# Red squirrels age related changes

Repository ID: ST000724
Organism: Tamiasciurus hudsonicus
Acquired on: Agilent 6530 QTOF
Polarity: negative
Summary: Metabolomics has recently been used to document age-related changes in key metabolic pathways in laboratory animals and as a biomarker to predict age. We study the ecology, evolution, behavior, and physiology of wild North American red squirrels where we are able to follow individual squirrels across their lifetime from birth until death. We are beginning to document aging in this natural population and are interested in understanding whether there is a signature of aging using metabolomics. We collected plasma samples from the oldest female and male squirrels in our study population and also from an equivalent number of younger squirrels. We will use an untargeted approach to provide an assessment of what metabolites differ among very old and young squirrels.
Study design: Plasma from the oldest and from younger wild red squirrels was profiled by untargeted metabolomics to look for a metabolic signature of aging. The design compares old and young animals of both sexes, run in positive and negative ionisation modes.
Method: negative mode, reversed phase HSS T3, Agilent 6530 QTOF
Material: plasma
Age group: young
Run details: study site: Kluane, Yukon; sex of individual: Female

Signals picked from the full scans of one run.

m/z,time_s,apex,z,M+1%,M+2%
348.957,1631,1.2e3,-,-,-
132.872,1632,1.4e3,-,-,-
173.928,1632,5.6e3,-,-,-
201.886,1633,1.5e3,-,-,-
859.686,1633,1.5e3,-,-,-
164.921,1635,2.1e3,-,-,-
754.565,1635,1.8e3,1,48,-
132.869,1635,1.3e3,-,-,-
102.939,1636,3.4e3,-,-,-
173.928,1636,4.9e3,-,-,-
871.686,1638,1.2e3,1,62,-
270.853,1638,1.2e3,-,-,-
764.550,1638,1.2e3,1,64,-
115.921,1639,2.7e3,-,-,-
910.654,1640,2.3e3,1,57,30
164.920,1640,1.7e3,-,-,-
259.872,1641,1.7e3,-,-,-
814.587,1643,3.6e3,1,55,25
164.924,1643,1.8e3,-,-,-
718.615,1643,1.6e3,-,-,-
138.897,1645,1.3e3,-,-,-
887.641,1646,3.8e3,-,-,-
886.653,1646,6.6e3,-,-,-
102.942,1646,3.1e3,-,-,-
954.639,1646,2.3e3,1,59,-
848.652,1646,1.6e3,1,53,-
698.630,1647,5.6e3,1,51,13
942.633,1647,2.6e3,1,78,54
856.686,1647,2.0e3,1,59,21
876.625,1647,1.6e3,1,58,-
888.621,1647,1.4e3,-,-,-
847.657,1648,1.8e3,-,-,-
782.582,1648,2.3e3,1,48,-
787.582,1648,2.2e3,-,-,-
184.906,1650,1.2e3,-,-,-
102.940,1651,3.1e3,-,-,-
756.588,1651,1.1e3,-,-,-
249.844,1652,1.4e3,-,-,-
887.651,1654,1.5e3,1,47,-
750.556,1654,2.1e3,1,64,-
184.909,1654,1.3e3,-,-,-
174.880,1655,1.1e3,-,-,-
912.668,1657,1.7e3,1,65,32
207.922,1657,1.4e3,-,-,-
201.881,1658,1.3e3,-,-,-
164.922,1659,1.5e3,-,-,-
541.270,1659,1.3e3,1,27,-
475.289,1659,2.5e3,-,-,-
230.871,1660,2.7e3,-,-,-
200.859,1660,2.6e3,-,-,-
164.924,1660,1.9e3,-,-,-
859.534,1660,6.1e3,1,59,-
888.570,1664,1.4e3,-,-,-
796.529,1664,1.3e3,-,-,-
473.474,1664,1.2e3,-,-,-
776.571,1665,1.5e3,-,-,-
102.943,1666,3.0e3,-,-,-
692.620,1667,7.6e3,1,45,14
758.607,1670,1.5e3,-,-,-
249.841,1670,1.2e3,-,-,-
284.878,1671,2.0e3,-,-,-
184.905,1671,1.3e3,-,-,-
201.884,1672,1.4e3,-,-,-
771.639,1674,1.8e3,1,44,-
164.922,1674,1.8e3,-,-,-
138.894,1676,1.9e3,-,-,-
203.972,1676,1.6e3,-,-,-
162.840,1676,1.2e3,-,-,-
173.930,1677,5.3e3,-,-,-
362.947,1677,1.9e3,-,-,-
945.639,1677,1.9e3,-,-,-
159.947,1677,1.6e3,-,-,-
201.888,1677,1.6e3,-,-,-
184.909,1677,1.5e3,-,-,-
278.875,1677,1.2e3,-,-,-
101.025,1678,2.4e3,-,-,-
850.666,1678,2.3e3,1,85,50
207.923,1678,1.9e3,1,17,39
231.931,1678,1.5e3,-,-,-
927.678,1678,5.5e3,1,58,20
995.666,1679,2.6e3,1,54,-
218.956,1679,1.7e3,-,-,-
985.636,1679,1.4e3,1,59,-
115.954,1679,1.4e3,-,-,-
849.664,1679,4.2e3,-,-,-
917.650,1679,2.0e3,1,63,61
242.943,1679,1.6e3,-,-,-
352.919,1679,1.3e3,-,-,-
173.928,1680,5.8e3,-,-,-
132.869,1680,1.6e3,-,-,-
184.907,1680,1.3e3,-,-,-
201.883,1684,1.2e3,-,-,-
888.571,1687,1.2e3,-,-,-
806.512,1687,1.6e3,-,-,-
768.582,1688,1.2e3,1,58,-
754.568,1692,3.4e3,1,60,26
218.958,1692,1.6e3,-,-,-
230.871,1693,2.0e3,-,-,-
284.878,1693,1.8e3,-,-,-
658.591,1693,1.7e3,-,-,-
